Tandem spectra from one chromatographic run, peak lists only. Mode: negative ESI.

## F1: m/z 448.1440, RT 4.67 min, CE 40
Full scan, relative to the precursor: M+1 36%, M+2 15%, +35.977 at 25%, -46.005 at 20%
<mz>214.798 214.772 300.981 122.025 380.162 402.145</mz>
<intensity>9999 4343 3493 2851 2795 1710</intensity>

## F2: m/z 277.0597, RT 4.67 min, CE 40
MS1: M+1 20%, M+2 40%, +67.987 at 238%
<mz>128.035 172.875 171.023 96.960 108.147</mz>
<intensity>9999 8565 8173 7443 7028</intensity>

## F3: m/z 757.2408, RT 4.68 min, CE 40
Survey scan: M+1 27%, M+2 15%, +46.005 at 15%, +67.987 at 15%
<mz>216.068 216.042 300.990 635.203 503.383 503.188 109.899 97.055</mz>
<intensity>9999 9662 7226 2451 2212 2077 1893 1808</intensity>

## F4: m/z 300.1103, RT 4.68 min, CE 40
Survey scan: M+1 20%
<mz>300.111 216.986 217.013 92.050 136.040 148.041 163.064 231.933 102.850 225.779</mz>
<intensity>9999 8691 8149 6015 4060 4028 3176 2154 2004 1755</intensity>

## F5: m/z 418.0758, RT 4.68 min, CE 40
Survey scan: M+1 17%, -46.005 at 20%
<mz>144.044 215.103 215.130 122.025 300.984 306.104 255.046 309.316 267.809 58.934</mz>
<intensity>9999 6015 5864 3867 3325 1875 1197 1188 1091 1037</intensity>

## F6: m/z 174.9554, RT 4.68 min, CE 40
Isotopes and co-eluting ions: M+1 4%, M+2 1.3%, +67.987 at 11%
<mz>146.960 118.965 174.955</mz>
<intensity>9999 3076 1616</intensity>

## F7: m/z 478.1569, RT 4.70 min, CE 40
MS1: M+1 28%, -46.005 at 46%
<mz>301.006 323.105 300.965 59.013 125.024 89.024 270.168 63.950 108.046</mz>
<intensity>9999 5663 3484 2561 2502 2331 2135 2058 1797</intensity>

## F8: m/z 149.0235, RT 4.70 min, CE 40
<mz>62.482 57.772</mz>
<intensity>9999 3405</intensity>

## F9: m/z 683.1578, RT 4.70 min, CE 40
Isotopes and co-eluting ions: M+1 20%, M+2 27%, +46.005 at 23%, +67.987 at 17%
<mz>214.784 300.978 238.727 459.938 193.200</mz>
<intensity>9999 2788 825 755 712</intensity>

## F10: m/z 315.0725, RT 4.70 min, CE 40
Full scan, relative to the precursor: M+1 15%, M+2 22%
<mz>315.073 108.021 152.011 153.018 109.028 300.976 151.052 70.085 308.333</mz>
<intensity>9999 5620 5566 2949 2320 993 420 371 362</intensity>

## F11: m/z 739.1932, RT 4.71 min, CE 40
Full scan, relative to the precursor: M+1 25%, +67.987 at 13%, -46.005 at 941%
<mz>213.598 301.006 62.442 102.458 202.357 152.443 83.770 105.732 215.536 88.694</mz>
<intensity>9999 1837 680 603 576 538 497 495 483 439</intensity>

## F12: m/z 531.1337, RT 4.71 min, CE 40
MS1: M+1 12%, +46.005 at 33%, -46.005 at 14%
<mz>217.905 217.932 300.988 463.150 59.013 101.024 323.103 71.013 89.024 95.046</mz>
<intensity>9999 9320 6308 6279 5610 4912 4812 4587 3940 3225</intensity>

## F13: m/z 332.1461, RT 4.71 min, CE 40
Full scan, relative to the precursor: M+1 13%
<mz>332.144 126.027 168.007 169.011 154.023 146.083 125.024 217.121 300.981 55.947</mz>
<intensity>9999 3793 3545 3405 3118 2868 2625 2586 2553 2101</intensity>

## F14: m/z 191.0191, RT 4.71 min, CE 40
<mz>102.948 111.008 146.938 87.008 191.019 85.028 87.924 170.987 147.032 58.958</mz>
<intensity>9999 9550 4340 3593 2798 2300 1080 1033 898 757</intensity>

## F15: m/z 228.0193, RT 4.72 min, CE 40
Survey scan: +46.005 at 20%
<mz>228.020 215.017 148.027 214.991 125.898 130.983</mz>
<intensity>9999 5869 1944 1197 572 546</intensity>

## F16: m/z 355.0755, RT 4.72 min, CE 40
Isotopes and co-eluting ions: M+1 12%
<mz>112.985 300.992 68.995 287.077 92.984 246.759 59.013 85.896 128.901 164.154</mz>
<intensity>9999 8461 5737 4253 2641 2575 2428 2417 2322 2278</intensity>

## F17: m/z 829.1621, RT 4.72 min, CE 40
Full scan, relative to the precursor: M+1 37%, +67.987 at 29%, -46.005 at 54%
<mz>301.007 709.343 300.965 312.697 502.132 287.089 506.473 273.774</mz>
<intensity>9999 4336 3711 2358 2207 2174 2104 1994</intensity>

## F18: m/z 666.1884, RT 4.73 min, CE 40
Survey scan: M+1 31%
<mz>300.999 134.024 517.906 58.980 285.165 405.086 278.715 653.946 435.174 439.386</mz>
<intensity>9999 5790 3405 3266 2956 2920 2863 2832 2761 2707</intensity>

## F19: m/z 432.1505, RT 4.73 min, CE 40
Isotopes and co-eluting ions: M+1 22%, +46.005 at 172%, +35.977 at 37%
<mz>300.982 89.024 214.250 59.013 71.014 323.102 114.025 120.853</mz>
<intensity>9999 8651 7182 6533 5649 5649 5497 4453</intensity>

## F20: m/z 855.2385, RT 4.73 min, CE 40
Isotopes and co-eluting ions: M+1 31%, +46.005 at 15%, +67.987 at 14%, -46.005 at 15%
<mz>301.005 300.966 286.200 452.712 162.029 350.796 312.374</mz>
<intensity>9999 8949 6821 6327 6005 5585 5058</intensity>

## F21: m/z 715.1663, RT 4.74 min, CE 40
<mz>213.386 213.412 300.973 62.454 647.191 53.349 58.448 128.971 98.485 62.457</mz>
<intensity>9999 1983 1706 763 757 657 624 587 569 564</intensity>

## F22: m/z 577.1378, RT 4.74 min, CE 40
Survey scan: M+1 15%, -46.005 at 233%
<mz>214.234 300.988 112.986 119.850 68.995</mz>
<intensity>9999 2502 1131 641 562</intensity>

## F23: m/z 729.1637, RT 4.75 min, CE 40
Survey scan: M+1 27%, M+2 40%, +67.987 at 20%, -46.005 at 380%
<mz>214.802 214.827 301.006 406.845 206.862 263.180 65.999</mz>
<intensity>9999 2257 2228 981 945 881 752</intensity>

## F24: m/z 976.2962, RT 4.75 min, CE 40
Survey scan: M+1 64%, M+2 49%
<mz>301.001 300.941 301.070 343.330 531.912 131.933</mz>
<intensity>9999 2859 2856 2130 1949 1820</intensity>

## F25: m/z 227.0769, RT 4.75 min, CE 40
<mz>158.980 130.984 181.073 167.034 163.001 209.043 92.995 196.978 206.991 73.051</mz>
<intensity>9999 9756 8598 7535 7247 4667 3773 2359 2270 2241</intensity>

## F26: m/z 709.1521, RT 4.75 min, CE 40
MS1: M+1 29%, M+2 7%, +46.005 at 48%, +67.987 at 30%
<mz>300.989 663.157 152.090 288.912 68.895 65.026 316.347 108.126 488.798</mz>
<intensity>9999 2116 815 814 784 735 711 709 690</intensity>

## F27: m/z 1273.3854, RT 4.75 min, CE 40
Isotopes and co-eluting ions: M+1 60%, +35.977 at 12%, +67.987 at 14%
<mz>647.182 301.011 300.968 243.049 710.276 141.015 710.153 165.015 125.023 589.573</mz>
<intensity>9999 3237 1930 1741 1510 951 867 836 832 796</intensity>

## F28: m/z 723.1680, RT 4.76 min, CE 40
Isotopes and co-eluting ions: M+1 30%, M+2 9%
<mz>96.968 301.009 96.960 78.958 300.967 710.068 698.622 326.665 96.954 170.074</mz>
<intensity>9999 6235 6132 4238 3635 3037 1738 1534 1529 1467</intensity>

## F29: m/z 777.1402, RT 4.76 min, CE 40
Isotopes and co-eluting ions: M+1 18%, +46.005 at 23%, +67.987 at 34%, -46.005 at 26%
<mz>301.002 300.945 575.369 622.044 710.025 393.052 64.092 95.861</mz>
<intensity>9999 3420 2907 2788 2763 2697 2585 2441</intensity>

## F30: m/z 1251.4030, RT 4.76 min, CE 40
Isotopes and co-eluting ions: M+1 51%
<mz>625.198 300.997 709.280 179.055 101.023 996.334 125.023 485.149 919.663 867.224</mz>
<intensity>9999 7377 2644 2147 1656 1452 1429 1363 1355 1155</intensity>

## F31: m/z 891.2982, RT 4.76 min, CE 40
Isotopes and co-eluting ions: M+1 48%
<mz>300.987 709.357 244.887 67.943 322.073</mz>
<intensity>9999 1568 1344 1329 1192</intensity>

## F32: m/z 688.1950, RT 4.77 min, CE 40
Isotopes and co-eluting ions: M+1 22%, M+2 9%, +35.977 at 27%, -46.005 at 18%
<mz>300.988 61.987 62.491 62.494 262.373 59.938 69.179</mz>
<intensity>9999 9765 2108 1900 1774 1372 1185</intensity>

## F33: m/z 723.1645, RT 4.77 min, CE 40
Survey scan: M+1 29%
<mz>96.969 96.959 300.988 78.958 213.080 58.938</mz>
<intensity>9999 7880 6796 6269 1499 1435</intensity>

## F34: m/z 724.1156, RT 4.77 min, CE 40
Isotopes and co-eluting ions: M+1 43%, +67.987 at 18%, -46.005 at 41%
<mz>215.900 215.873 301.003 96.960 96.969 269.957</mz>
<intensity>9999 5327 2971 2445 1960 1659</intensity>

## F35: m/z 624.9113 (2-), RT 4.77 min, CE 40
<mz>179.055 125.023 101.023 89.023 221.066 485.151 119.034 161.045 113.023 301.005</mz>
<intensity>9999 5194 4841 4488 3326 2884 2813 2569 2379 1869</intensity>

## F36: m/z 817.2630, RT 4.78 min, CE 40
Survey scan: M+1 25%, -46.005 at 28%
<mz>213.819 300.999 257.869 701.407 159.191 217.776 117.942</mz>
<intensity>9999 2529 538 516 511 502 466</intensity>

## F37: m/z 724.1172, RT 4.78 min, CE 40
<mz>300.987 709.726 96.969 646.206 544.624 635.714 68.901 140.876 77.107</mz>
<intensity>9999 2585 2020 1760 1721 1658 1587 1555 1489</intensity>

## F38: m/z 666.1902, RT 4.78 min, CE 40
<mz>300.973 134.025 301.016 134.015 141.932</mz>
<intensity>9999 9286 4956 2571 2304</intensity>

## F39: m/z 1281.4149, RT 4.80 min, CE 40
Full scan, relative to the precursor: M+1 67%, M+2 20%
<mz>300.989 709.721 341.264 211.750 111.131</mz>
<intensity>9999 2766 1442 1352 1290</intensity>

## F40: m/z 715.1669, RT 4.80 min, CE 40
<mz>301.013 300.969 493.739 647.183 101.024 297.836</mz>
<intensity>9999 8798 3964 3918 3679 3418</intensity>

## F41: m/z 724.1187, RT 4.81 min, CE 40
<mz>216.086 216.060 300.987 678.200 111.109 124.026 327.006 193.905</mz>
<intensity>9999 4326 4045 1700 1597 1521 1489 1421</intensity>

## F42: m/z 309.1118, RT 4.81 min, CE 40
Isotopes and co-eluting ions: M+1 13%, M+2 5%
<mz>309.114 146.081 217.119 71.049 59.013 87.055 99.044 89.023 71.013 64.969</mz>
<intensity>9999 6552 1792 728 584 304 266 251 241 241</intensity>

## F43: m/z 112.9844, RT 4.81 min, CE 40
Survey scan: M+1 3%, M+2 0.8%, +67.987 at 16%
<mz>62.510 62.513 68.995 93.203 84.878 65.799 75.182 109.072 60.415 82.684</mz>
<intensity>9999 9140 8373 6752 6572 6420 6069 5971 5854 5727</intensity>

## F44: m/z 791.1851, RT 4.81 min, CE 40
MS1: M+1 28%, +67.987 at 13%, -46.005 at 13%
<mz>215.017 300.994 214.991 304.147 58.041</mz>
<intensity>9999 3979 3828 1129 948</intensity>

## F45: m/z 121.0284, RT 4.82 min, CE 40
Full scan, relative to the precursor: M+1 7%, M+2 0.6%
<mz>121.028 102.198 61.063 71.239 66.475 56.546</mz>
<intensity>9999 486 458 457 407 397</intensity>

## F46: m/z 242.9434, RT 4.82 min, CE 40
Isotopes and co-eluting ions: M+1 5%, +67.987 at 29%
<mz>174.955 146.960 118.965 87.007 131.083 128.997 224.984 101.056</mz>
<intensity>9999 7524 1748 1095 569 410 255 201</intensity>

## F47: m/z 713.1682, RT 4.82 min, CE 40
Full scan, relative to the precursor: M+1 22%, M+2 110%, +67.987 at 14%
<mz>301.008 300.964 238.301 169.882</mz>
<intensity>9999 4528 1284 1249</intensity>

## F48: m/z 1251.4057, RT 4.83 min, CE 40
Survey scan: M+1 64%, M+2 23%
<mz>301.001 300.943 713.780 712.126 455.023 198.248 301.074</mz>
<intensity>9999 4538 2907 2026 2016 1944 1815</intensity>

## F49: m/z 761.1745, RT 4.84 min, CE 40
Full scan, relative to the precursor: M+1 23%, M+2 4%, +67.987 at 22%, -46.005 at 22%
<mz>214.629 301.005 214.655 300.970 62.413 62.410 274.896 349.600 75.345</mz>
<intensity>9999 2588 2272 1700 1307 1113 970 922 821</intensity>

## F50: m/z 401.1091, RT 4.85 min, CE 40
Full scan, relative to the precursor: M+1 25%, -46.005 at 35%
<mz>401.109 300.983 87.008 96.959 154.081 176.177 57.984</mz>
<intensity>9999 5805 2900 1295 1132 1125 1052</intensity>

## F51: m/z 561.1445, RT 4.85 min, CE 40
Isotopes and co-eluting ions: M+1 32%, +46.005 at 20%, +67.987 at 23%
<mz>300.992 323.105 515.151 101.024 493.161 89.024 71.013 59.013 196.105 163.158</mz>
<intensity>9999 6327 5175 5000 4951 4877 4658 4516 4199 3774</intensity>

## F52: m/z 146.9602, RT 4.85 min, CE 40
<mz>118.966 62.403</mz>
<intensity>9999 8783</intensity>

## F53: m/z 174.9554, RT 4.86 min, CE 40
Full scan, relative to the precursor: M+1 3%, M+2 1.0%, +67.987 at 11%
<mz>146.960 118.965 174.955 131.070 113.060</mz>
<intensity>9999 3161 1649 417 376</intensity>

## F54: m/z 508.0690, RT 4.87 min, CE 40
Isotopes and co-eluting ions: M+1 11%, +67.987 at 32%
<mz>215.752 372.095 249.065 440.086 301.002 122.024 265.204 53.080</mz>
<intensity>9999 5659 2854 2068 1854 1252 931 887</intensity>

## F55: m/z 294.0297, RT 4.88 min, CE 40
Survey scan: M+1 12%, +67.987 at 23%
<mz>294.030 173.971 215.024 164.071 127.965 147.044 72.008 130.062 180.067 126.148</mz>
<intensity>9999 4345 3803 3720 3225 2413 865 451 310 276</intensity>

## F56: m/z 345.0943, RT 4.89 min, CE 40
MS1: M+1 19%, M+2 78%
<mz>213.051 345.092 111.020 301.001 151.052 243.065 137.025 96.960 107.074 63.912</mz>
<intensity>9999 6157 4250 1831 1719 773 697 511 496 478</intensity>

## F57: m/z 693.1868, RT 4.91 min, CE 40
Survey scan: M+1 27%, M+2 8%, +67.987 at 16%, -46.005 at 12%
<mz>218.166 647.195 300.975 332.976 261.114 627.020 190.202</mz>
<intensity>9999 3435 2433 2098 2042 2029 1844</intensity>

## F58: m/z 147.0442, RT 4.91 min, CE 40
<mz>62.435 118.966 94.398 110.491 98.454 84.513</mz>
<intensity>9999 8359 5497 5209 4963 4707</intensity>

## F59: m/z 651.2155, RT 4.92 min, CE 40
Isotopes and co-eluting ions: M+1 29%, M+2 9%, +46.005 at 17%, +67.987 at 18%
<mz>214.836 300.983 214.810 160.018 157.967 175.042 112.122 361.764 440.657 309.214</mz>
<intensity>9999 4306 3962 1593 1251 1224 1190 1147 1138 1131</intensity>

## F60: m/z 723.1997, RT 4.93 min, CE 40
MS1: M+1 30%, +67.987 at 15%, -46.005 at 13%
<mz>301.005 433.466 300.972 212.103 211.848</mz>
<intensity>9999 5170 4943 4936 4453</intensity>

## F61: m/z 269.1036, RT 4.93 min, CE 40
<mz>269.107 177.092 217.021 116.996 217.048 195.104 151.077 164.996 185.005 97.029</mz>
<intensity>9999 7524 7270 3235 2861 2678 2507 2390 2212 2084</intensity>

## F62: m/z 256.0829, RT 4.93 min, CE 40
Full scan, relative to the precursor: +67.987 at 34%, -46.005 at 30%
<mz>256.083 188.094 82.029 212.095 102.056 159.035 100.040 159.021 126.056 159.918</mz>
<intensity>9999 1600 1545 1528 1339 1024 945 848 812 778</intensity>

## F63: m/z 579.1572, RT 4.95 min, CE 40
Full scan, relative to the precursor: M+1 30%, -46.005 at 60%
<mz>215.231 417.102 167.036 301.008 249.064 152.013 89.025 159.127 276.099 72.093</mz>
<intensity>9999 3657 3154 1767 1203 1133 1008 931 757 712</intensity>

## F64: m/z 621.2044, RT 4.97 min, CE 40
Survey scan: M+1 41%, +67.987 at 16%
<mz>301.001 175.042 193.053 134.038 621.208 160.016 159.054 247.226 71.013 148.042</mz>
<intensity>9999 7987 7958 6894 5019 4692 3083 2959 2834 2320</intensity>

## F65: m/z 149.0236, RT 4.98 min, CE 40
<mz>115.894 105.532 67.296 53.717 85.374</mz>
<intensity>9999 9955 9833 9428 9315</intensity>

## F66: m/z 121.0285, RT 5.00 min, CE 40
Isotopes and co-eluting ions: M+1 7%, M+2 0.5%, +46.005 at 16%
<mz>121.028 62.435 62.438 105.934 83.751</mz>
<intensity>9999 964 793 653 649</intensity>

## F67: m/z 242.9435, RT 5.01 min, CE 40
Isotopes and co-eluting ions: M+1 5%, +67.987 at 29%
<mz>174.955 146.960 213.848 118.965 128.996 213.875 199.003 223.005 166.995 181.090</mz>
<intensity>9999 7294 2416 1352 1133 1081 281 266 210 207</intensity>

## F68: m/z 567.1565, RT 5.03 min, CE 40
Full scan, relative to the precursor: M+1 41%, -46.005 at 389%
<mz>567.157 113.025 300.995 71.013 85.029 59.013 173.046 164.072 342.037</mz>
<intensity>9999 3913 3462 2798 2113 1888 1858 1826 1249</intensity>

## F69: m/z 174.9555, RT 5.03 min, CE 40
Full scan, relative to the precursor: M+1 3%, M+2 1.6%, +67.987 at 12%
<mz>146.960 118.965 174.955 113.060 160.976</mz>
<intensity>9999 3191 1629 344 250</intensity>

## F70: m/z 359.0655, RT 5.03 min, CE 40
<mz>197.045 359.063 138.031 96.959 182.021 259.013 123.008 153.055 166.998 241.002</mz>
<intensity>9999 6586 4316 3637 3349 3022 2551 1885 859 837</intensity>

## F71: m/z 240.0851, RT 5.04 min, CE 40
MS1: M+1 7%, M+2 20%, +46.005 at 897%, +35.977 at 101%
<mz>138.016 240.085 182.079 192.063 114.020 183.915 210.077 166.014 181.899 71.050</mz>
<intensity>9999 9272 1344 1195 894 800 757 748 662 491</intensity>

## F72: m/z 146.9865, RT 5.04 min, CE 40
<mz>118.966 62.478 62.482 75.032 57.651 64.756 58.287</mz>
<intensity>9999 9838 5917 5239 4755 4545 4057</intensity>

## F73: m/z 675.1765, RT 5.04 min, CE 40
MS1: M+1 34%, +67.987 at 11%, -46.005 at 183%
<mz>215.681 215.708 62.395 164.019 252.430 51.217 222.215 95.531</mz>
<intensity>9999 5219 1706 1593 1529 1379 1329 1280</intensity>

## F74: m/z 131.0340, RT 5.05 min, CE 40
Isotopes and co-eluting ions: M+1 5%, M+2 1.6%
<mz>62.351 65.035 128.227 65.141 91.654</mz>
<intensity>9999 8061 7904 7792 7397</intensity>

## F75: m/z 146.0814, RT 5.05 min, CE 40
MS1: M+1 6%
<mz>129.117 62.382 67.348 60.726</mz>
<intensity>9999 9770 9023 8847</intensity>

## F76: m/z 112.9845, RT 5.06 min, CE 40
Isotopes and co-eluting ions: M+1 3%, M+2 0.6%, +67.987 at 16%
<mz>62.441 75.066 75.732</mz>
<intensity>9999 5908 5546</intensity>

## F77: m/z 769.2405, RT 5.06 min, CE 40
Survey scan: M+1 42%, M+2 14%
<mz>216.037 300.978 216.012 206.117 640.873 301.012 222.214</mz>
<intensity>9999 2462 2047 1235 1216 1207 1109</intensity>

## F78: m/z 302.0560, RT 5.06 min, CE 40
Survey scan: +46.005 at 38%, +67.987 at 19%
<mz>302.056 199.987 171.992 215.971 160.976 169.978 272.050 254.038 118.966 244.053</mz>
<intensity>9999 7236 3125 2519 2435 1055 1016 992 983 804</intensity>

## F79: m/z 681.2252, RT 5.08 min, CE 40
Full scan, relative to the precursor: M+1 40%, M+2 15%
<mz>205.053 223.062 300.976 164.049 301.010 149.025 175.040 80.950 190.027</mz>
<intensity>9999 8521 8044 6079 5828 5712 3723 3676 3582</intensity>

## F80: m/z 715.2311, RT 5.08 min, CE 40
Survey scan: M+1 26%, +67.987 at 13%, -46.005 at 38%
<mz>300.984 709.361 92.035 61.969 212.270</mz>
<intensity>9999 1736 1691 1605 1581</intensity>

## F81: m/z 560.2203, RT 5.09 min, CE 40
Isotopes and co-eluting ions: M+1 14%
<mz>215.940 218.103 88.039 146.083 300.982 241.094</mz>
<intensity>9999 9589 4592 3676 1887 947</intensity>

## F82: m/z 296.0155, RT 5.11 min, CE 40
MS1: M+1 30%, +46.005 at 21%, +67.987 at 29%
<mz>146.024 210.017 228.028 214.172 296.016 254.005 214.146 118.030 252.028 144.045</mz>
<intensity>9999 2539 1965 1838 1600 1164 628 626 352 339</intensity>

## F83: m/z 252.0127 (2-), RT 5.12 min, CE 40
<mz>96.959 241.002 159.975 168.042 216.293 184.061 153.019 206.046 183.068 300.986</mz>
<intensity>9999 4387 3454 2397 2376 1754 1666 1188 875 761</intensity>

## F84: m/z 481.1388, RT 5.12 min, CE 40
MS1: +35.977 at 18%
<mz>481.137 96.959 300.974 301.016 271.101 292.293 59.013 267.854 320.139</mz>
<intensity>9999 4231 1623 913 707 480 457 456 400</intensity>

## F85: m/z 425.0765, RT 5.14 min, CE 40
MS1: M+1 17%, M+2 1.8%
<mz>425.076 96.959 241.002 79.956 95.951 138.970 225.007</mz>
<intensity>9999 8676 1294 695 531 421 238</intensity>

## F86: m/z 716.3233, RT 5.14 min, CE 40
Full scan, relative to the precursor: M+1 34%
<mz>214.044 300.992 440.798 224.021 566.513 434.873 413.817 631.583 59.013</mz>
<intensity>9999 2756 738 732 668 597 594 589 580</intensity>

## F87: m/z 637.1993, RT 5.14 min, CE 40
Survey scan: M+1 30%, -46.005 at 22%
<mz>213.970 301.002 213.996 126.020 206.804 102.125 59.013</mz>
<intensity>9999 3029 2232 740 720 719 657</intensity>

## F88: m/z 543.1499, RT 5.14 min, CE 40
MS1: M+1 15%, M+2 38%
<mz>543.149 301.008 323.100 153.021 153.168 80.934</mz>
<intensity>9999 8959 6410 4975 4733 4409</intensity>

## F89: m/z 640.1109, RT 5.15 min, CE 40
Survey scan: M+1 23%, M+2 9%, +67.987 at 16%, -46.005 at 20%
<mz>300.984 134.025 526.123 56.920 259.035 60.949 126.140</mz>
<intensity>9999 6645 4411 3191 2851 2761 2693</intensity>

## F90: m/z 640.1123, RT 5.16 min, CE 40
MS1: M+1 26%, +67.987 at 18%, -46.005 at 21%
<mz>217.875 301.006 300.972 163.068 394.463 315.769 341.989 51.027 114.042</mz>
<intensity>9999 1780 1777 1763 1565 1496 1293 1261 1236</intensity>

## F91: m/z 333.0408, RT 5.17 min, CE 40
<mz>287.035 130.065 213.034 116.051 259.044 113.025 232.033 127.967 173.974 203.085</mz>
<intensity>9999 3320 1631 684 632 617 514 505 502 461</intensity>

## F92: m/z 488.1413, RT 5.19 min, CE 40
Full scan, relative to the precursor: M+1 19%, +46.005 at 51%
<mz>164.034 488.141 108.044 118.029 136.039 217.028 300.995 71.013 59.013 134.025</mz>
<intensity>9999 7450 6943 2195 1627 889 367 320 315 308</intensity>

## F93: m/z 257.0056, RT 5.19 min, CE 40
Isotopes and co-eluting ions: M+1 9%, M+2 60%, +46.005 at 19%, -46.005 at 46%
<mz>257.007 193.009 152.997 173.003 132.990 227.038 216.995 242.062 128.997 104.996</mz>
<intensity>9999 5717 5356 5126 4392 4167 4104 3601 3276 3110</intensity>

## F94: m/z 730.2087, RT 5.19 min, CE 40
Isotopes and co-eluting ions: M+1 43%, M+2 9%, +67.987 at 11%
<mz>134.024 216.219 526.126 216.193 118.029 301.004 617.158 400.236 159.154 63.908</mz>
<intensity>9999 9267 4108 2373 1915 1848 1310 1237 1191 1022</intensity>

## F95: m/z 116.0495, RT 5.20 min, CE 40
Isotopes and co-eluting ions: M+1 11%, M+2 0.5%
<mz>116.049 62.418 53.601 54.270</mz>
<intensity>9999 1092 495 495</intensity>

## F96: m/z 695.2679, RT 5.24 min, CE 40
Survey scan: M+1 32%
<mz>203.082 116.049 301.009 300.967 142.066 469.102 208.200 491.184</mz>
<intensity>9999 3171 2536 1431 953 910 783 762</intensity>

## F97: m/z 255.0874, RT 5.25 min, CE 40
<mz>255.088 170.987 59.013 190.993 142.992 214.846 104.995 167.034 92.994 152.012</mz>
<intensity>9999 8027 3347 3235 3183 3069 2817 2776 1368 926</intensity>

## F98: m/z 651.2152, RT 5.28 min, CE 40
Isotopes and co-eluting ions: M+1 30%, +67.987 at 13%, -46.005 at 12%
<mz>214.138 301.008 205.053 190.027 300.967 164.048 223.063 159.190 59.013 135.135</mz>
<intensity>9999 1979 1805 1407 1150 970 923 623 622 611</intensity>

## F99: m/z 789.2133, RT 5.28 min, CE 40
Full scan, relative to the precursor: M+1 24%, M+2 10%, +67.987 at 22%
<mz>300.981 711.207 563.150 480.139 266.317</mz>
<intensity>9999 3947 3115 1938 1937</intensity>

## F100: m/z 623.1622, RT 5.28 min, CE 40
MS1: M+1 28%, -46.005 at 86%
<mz>623.163 341.066 298.048 300.995 371.082 297.045 327.055 269.047 313.077 312.031</mz>
<intensity>9999 7343 5942 1665 1471 1396 1169 759 572 558</intensity>

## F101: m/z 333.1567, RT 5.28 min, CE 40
<mz>287.035 333.161 130.065 213.034 179.071 59.013 119.050 127.967 222.079 192.032</mz>
<intensity>9999 4465 3454 1445 1059 961 701 660 600 595</intensity>

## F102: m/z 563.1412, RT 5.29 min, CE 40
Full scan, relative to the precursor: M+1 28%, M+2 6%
<mz>563.141 353.066 383.077 297.077 473.110 443.100 325.071 365.073 323.061 413.096</mz>
<intensity>9999 1804 1210 752 409 375 292 274 185 184</intensity>

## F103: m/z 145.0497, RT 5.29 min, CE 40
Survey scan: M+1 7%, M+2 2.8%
<mz>62.449 62.452 68.593 75.660</mz>
<intensity>9999 7250 6933 6215</intensity>

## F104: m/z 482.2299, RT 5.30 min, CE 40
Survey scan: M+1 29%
<mz>482.231 135.044 306.182 300.987 332.168 134.038 175.042 149.061 161.024 71.013</mz>
<intensity>9999 7299 3271 2551 1825 1672 680 662 513 417</intensity>

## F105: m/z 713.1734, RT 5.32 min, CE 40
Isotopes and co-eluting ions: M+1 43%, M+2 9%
<mz>545.132 425.089 300.979 710.104 117.034 335.058 341.099 545.208</mz>
<intensity>9999 8158 5991 2405 1892 1758 1575 1124</intensity>

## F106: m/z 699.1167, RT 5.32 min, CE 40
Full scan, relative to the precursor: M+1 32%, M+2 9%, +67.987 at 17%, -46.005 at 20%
<mz>301.008 563.147 300.967 194.023</mz>
<intensity>9999 6069 4626 2455</intensity>

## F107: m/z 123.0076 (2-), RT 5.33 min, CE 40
<mz>213.891 62.433 211.998 123.008 137.722 231.909 68.036 57.554 146.418 67.653</mz>
<intensity>9999 1068 594 588 569 544 544 534 531 523</intensity>

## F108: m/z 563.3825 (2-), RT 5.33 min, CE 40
<mz>353.067 383.077 297.077 443.098 473.109 325.072 365.067 413.088 323.056 296.069</mz>
<intensity>9999 8756 4382 2782 2450 2394 1753 1382 1230 1103</intensity>

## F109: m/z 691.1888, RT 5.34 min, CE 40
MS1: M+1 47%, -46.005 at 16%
<mz>367.083 301.010 300.968 229.016 623.165 566.272 243.033 228.008 401.453 117.884</mz>
<intensity>9999 5288 4782 3698 3293 1911 1905 1648 1515 1446</intensity>

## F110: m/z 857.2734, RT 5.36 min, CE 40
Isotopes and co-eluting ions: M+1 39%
<mz>190.027 205.050 300.981 149.025 175.004 164.049 223.064 70.077 715.343 367.786</mz>
<intensity>9999 9555 6362 3952 2654 2558 1904 1493 1348 1282</intensity>

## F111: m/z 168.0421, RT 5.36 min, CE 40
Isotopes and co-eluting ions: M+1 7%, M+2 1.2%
<mz>153.018 137.995 110.000 125.023 168.042</mz>
<intensity>9999 1455 1239 716 520</intensity>

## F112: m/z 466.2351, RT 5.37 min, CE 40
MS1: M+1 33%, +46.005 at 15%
<mz>466.242 134.036 149.060 316.167 145.029 135.044 216.210 96.960 304.172 216.237</mz>
<intensity>9999 4277 3025 2644 1498 1402 923 889 807 781</intensity>

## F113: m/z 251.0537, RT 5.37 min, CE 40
<mz>153.018 168.042 183.066 230.987 147.005 182.987 210.982 116.995 251.057 167.014</mz>
<intensity>9999 9076 5673 2583 2013 1911 1817 1535 968 773</intensity>

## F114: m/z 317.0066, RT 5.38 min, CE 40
<mz>213.823 112.984 169.007 192.994 317.007 212.997 149.001 128.995 164.996 172.987</mz>
<intensity>9999 5580 5405 4594 4148 3278 3254 2817 2673 2373</intensity>

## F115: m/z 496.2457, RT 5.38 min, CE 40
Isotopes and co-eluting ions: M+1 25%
<mz>496.247 134.036 216.789 149.060 346.178 175.041 135.045 133.029 304.169 416.171</mz>
<intensity>9999 3484 3181 3115 2309 1091 1088 963 955 773</intensity>

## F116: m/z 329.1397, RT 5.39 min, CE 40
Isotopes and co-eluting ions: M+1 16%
<mz>329.140 160.052 175.076 161.060 159.044 178.063 177.055 164.047 173.060 163.040</mz>
<intensity>9999 5727 4160 2121 2064 1601 994 738 732 713</intensity>

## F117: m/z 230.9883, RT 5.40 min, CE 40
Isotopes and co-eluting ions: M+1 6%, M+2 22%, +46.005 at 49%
<mz>230.987 182.987 116.995 210.984 211.003 154.992 190.996 144.990 147.005 163.002</mz>
<intensity>9999 3444 2527 2086 867 864 707 687 530 408</intensity>

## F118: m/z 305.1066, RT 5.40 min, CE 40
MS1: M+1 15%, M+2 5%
<mz>96.959 305.106</mz>
<intensity>9999 6806</intensity>

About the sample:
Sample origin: Triticum aestivum
Mass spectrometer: Thermo Q Exactive HF-X Orbitrap
Preparation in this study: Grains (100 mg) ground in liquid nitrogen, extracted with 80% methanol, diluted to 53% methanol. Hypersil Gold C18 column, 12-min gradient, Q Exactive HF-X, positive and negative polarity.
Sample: strain: Zhoumai 22; extract: 80% methanol; method: negative polarity, C18; material: grain; sample source: wheat grains
Data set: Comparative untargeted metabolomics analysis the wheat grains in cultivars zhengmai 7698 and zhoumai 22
